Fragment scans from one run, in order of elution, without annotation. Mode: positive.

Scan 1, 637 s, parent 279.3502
[
149.157 0.87
191.143 0.04
201.127 0.03
204.875 0.12
205.179 0.35
215.242 0.05
219.159 1.00
243.131 0.04
]

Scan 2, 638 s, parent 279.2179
[
149.129 1.00
205.135 0.42
219.143 0.50
241.774 0.03
]

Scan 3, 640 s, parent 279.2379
[
149.106 1.00
201.100 0.39
205.164 0.31
219.156 0.86
]

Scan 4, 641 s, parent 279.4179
[
149.131 1.00
201.119 0.21
205.156 0.58
219.107 0.98
243.157 0.14
256.148 0.08
261.243 0.05
263.055 0.06
]

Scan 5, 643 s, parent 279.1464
[
123.961 0.04
149.116 1.00
191.117 0.08
201.118 0.08
205.150 0.60
215.118 0.07
219.112 0.95
223.052 0.04
238.024 0.03
243.186 0.15
261.068 0.04
]

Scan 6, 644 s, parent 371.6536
[
129.165 1.00
147.183 0.51
147.816 0.03
241.245 0.17
259.297 0.23
265.056 0.04
355.156 0.07
]

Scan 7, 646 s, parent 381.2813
[
154.153 0.07
161.202 0.07
163.126 0.15
166.148 0.07
169.164 0.21
173.126 0.17
179.174 0.07
181.158 0.18
187.217 0.15
189.183 0.08
197.224 0.60
199.224 0.24
201.179 0.31
205.157 0.14
215.148 0.76
217.196 0.12
219.165 0.06
225.179 0.33
229.196 0.08
233.169 0.13
243.176 1.00
261.214 0.81
275.189 0.29
279.105 0.13
293.154 0.12
325.273 0.08
349.273 0.07
363.314 0.06
]

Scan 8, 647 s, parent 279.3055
[
149.122 1.00
201.132 0.17
205.152 0.50
219.143 0.91
223.212 0.03
233.118 0.04
261.173 0.03
]

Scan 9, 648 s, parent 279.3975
[
149.124 1.00
201.091 0.10
204.150 0.05
205.025 0.38
205.224 0.14
219.143 0.99
243.148 0.03
256.117 0.05
]

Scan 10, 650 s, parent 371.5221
[
129.142 1.00
147.175 0.72
241.211 0.24
259.235 0.22
291.273 0.03
349.242 0.03
354.211 0.06
355.108 0.07
]

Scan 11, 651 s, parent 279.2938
[
149.133 1.00
191.117 0.04
201.167 0.10
205.101 0.46
219.149 0.73
223.108 0.03
]

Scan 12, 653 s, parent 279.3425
[
149.154 1.00
191.171 0.04
201.130 0.10
205.118 0.71
219.161 0.70
223.190 0.03
243.155 0.05
]

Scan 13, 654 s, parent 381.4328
[
157.151 0.08
163.201 0.10
171.173 0.16
181.169 0.19
183.191 0.07
187.203 0.07
189.138 0.08
197.186 0.39
199.162 0.16
201.162 0.16
205.238 0.06
215.200 0.69
217.191 0.11
219.191 0.07
221.127 0.10
225.142 0.40
229.247 0.09
233.197 0.08
243.201 1.00
247.132 0.09
261.172 0.94
267.790 0.07
275.231 0.20
279.170 0.13
293.205 0.14
331.199 0.06
349.211 0.05
371.680 0.08
]

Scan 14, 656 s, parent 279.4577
[
149.146 0.94
201.162 0.21
205.132 0.65
219.117 1.00
261.226 0.03
]

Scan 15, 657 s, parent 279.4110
[
149.144 0.91
167.152 0.05
173.211 0.04
201.105 0.22
205.116 0.49
215.117 0.03
219.095 1.00
220.117 0.03
223.101 0.06
243.212 0.06
]

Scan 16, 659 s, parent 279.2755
[
149.124 1.00
201.118 0.07
205.134 0.40
219.121 0.52
243.147 0.12
]

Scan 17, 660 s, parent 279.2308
[
149.143 1.00
167.152 0.04
199.054 0.03
201.162 0.18
204.809 0.12
205.087 0.36
205.236 0.03
219.134 0.81
233.117 0.03
238.037 0.04
]

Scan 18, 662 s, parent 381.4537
[
142.117 0.07
145.167 0.11
161.184 0.13
163.175 0.15
165.211 0.07
171.016 0.10
179.103 0.07
181.156 0.35
183.166 0.14
184.179 0.06
187.172 0.11
197.205 0.54
199.205 0.25
201.202 0.31
203.137 0.08
215.199 0.43
217.242 0.08
219.195 0.06
225.183 0.28
229.110 0.08
233.262 0.23
243.203 1.00
247.128 0.11
257.259 0.09
261.152 0.80
275.203 0.32
279.134 0.18
293.240 0.16
]

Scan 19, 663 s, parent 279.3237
[
149.149 0.64
201.132 0.13
205.155 0.26
219.145 1.00
261.179 0.04
]

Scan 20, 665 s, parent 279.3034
[
121.159 0.04
149.132 0.61
201.217 0.11
205.109 0.21
219.141 1.00
223.102 0.05
243.172 0.04
]

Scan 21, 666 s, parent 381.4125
[
135.181 0.12
157.184 0.06
159.166 0.11
161.069 0.04
163.177 0.10
179.174 0.07
181.138 0.11
184.211 0.07
189.184 0.07
197.200 0.33
199.109 0.15
201.172 0.24
205.181 0.08
215.180 0.82
217.223 0.06
221.155 0.07
225.147 0.24
233.195 0.09
243.196 0.88
245.048 0.10
247.183 0.06
257.232 0.07
261.161 1.00
261.711 0.07
275.201 0.44
279.235 0.09
293.215 0.26
363.355 0.09
]

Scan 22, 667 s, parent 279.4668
[
149.163 0.82
159.180 0.06
165.211 0.04
177.158 0.03
187.216 0.06
201.081 0.17
205.159 0.43
219.144 1.00
222.976 0.04
233.085 0.03
243.250 0.11
]

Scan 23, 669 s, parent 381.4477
[
135.164 0.07
145.183 0.17
157.118 0.08
158.099 0.04
161.110 0.05
163.144 0.12
171.106 0.08
173.016 0.06
179.060 0.07
181.112 0.26
184.194 0.05
187.221 0.10
197.174 0.35
199.189 0.18
201.164 0.33
203.151 0.05
205.197 0.06
215.173 0.56
217.171 0.10
219.153 0.05
225.143 0.37
233.233 0.08
243.155 1.00
261.180 0.66
275.211 0.29
279.175 0.16
293.189 0.14
297.086 0.04
]

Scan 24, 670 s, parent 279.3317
[
147.117 0.06
149.110 1.00
161.208 0.07
165.179 0.04
169.148 0.04
190.242 0.04
201.067 0.05
205.119 0.54
219.121 0.74
223.117 0.03
243.248 0.14
]

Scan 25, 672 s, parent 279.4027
[
149.126 0.87
159.086 0.03
201.106 0.24
205.120 0.42
219.136 1.00
261.249 0.19
]

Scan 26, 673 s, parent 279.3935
[
145.148 0.05
149.120 1.00
150.179 0.04
191.055 0.03
201.160 0.29
205.104 0.60
206.180 0.05
219.124 0.69
223.055 0.04
237.085 0.04
]

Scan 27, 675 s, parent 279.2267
[
149.148 1.00
163.179 0.04
201.115 0.12
205.127 0.70
219.148 0.84
223.166 0.15
261.310 0.13
]

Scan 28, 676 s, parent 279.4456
[
149.125 0.64
167.086 0.03
201.087 0.07
205.145 0.27
219.121 1.00
223.174 0.06
261.188 0.13
]

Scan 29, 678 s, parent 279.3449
[
149.111 1.00
201.126 0.28
205.166 0.43
219.136 0.78
223.086 0.03
235.117 0.03
243.242 0.04
261.215 0.05
]

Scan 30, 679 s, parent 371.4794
[
147.167 1.00
191.180 0.05
241.214 0.52
259.228 0.73
285.057 0.06
318.304 0.04
322.180 0.09
336.305 0.07
355.056 0.05
]

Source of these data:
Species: Chlosyne lacinia
Preparation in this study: Freeze-dried samples extracted with MeOH:H2O 7:3 with hydrocortisone internal standard; C18 column, water/acetonitrile with 0.1% formic acid gradient; Bruker amaZon SL ion trap, positive mode.
Study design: Plant-insect interaction between Tithonia diversifolia and the butterfly Chlosyne lacinia was profiled by untargeted LC-MS/MS. Extracts of plant leaves and of insect feces, larvae, pupae, butterflies and eggs were compared to follow how plant metabolites are processed.
Sample: material: pupae; method: positive mode, ion trap; extract: methanol:water 7:3
Study: C.lacinia e T. diversifolia
MassIVE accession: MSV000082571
